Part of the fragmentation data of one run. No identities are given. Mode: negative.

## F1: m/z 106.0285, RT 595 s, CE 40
106.029 <999>  59.080 <210>  65.361 <210>  60.628 <195>

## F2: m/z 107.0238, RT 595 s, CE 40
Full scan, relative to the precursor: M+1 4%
107.013 <999>  107.024 <611>

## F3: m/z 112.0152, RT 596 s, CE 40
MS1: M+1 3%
112.016 <999>  96.639 <98>  80.863 <96>

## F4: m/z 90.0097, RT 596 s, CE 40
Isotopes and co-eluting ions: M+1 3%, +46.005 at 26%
90.010 <999>  79.825 <148>  67.714 <147>  85.288 <145>  52.628 <141>

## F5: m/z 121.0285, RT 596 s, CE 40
78.902 <999>  84.988 <952>  94.024 <926>

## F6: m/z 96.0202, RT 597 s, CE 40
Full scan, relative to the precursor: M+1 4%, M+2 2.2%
96.021 <999>  89.937 <85>  51.571 <85>  60.303 <83>  60.416 <82>

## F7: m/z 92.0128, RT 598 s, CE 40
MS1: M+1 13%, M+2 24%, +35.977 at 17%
64.946 <999>

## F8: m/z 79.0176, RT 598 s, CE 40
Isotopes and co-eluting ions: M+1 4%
79.018 <999>  66.521 <92>

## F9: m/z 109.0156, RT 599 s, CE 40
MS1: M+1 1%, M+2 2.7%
109.016 <999>  73.761 <486>  94.873 <442>  54.543 <428>  62.927 <419>  79.646 <364>

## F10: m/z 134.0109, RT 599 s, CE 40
134.012 <999>  66.010 <583>  107.024 <460>  99.098 <72>  127.126 <66>

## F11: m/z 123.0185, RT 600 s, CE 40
123.020 <999>  123.031 <281>

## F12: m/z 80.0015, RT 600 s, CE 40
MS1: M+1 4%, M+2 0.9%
80.002 <999>  65.897 <143>  64.975 <121>

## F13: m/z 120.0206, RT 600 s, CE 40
93.021 <999>  66.010 <126>

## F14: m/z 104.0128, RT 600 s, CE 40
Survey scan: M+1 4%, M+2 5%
104.014 <999>  62.545 <406>  96.128 <398>  53.531 <380>  91.497 <359>

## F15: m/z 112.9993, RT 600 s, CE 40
113.000 <999>  56.116 <201>  67.168 <194>  88.833 <194>  62.999 <182>  84.255 <182>

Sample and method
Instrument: Thermo Orbitrap Exploris 120
Run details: run type: pooled QC; chromatography: HILIC; Atlantis Premier BEH Z-HILIC Column (2.1 × 100 mm, 1.7 μm); material: Tumor cells
Dataset: Metabolic Flux Analysis of Glycolysis and the Pentose Phosphate Pathway Using U-¹³C-Glucose Stable Isotope Tracing in Wild-type and sgTIGAR HT-29 Cl.16E Cells
Accession: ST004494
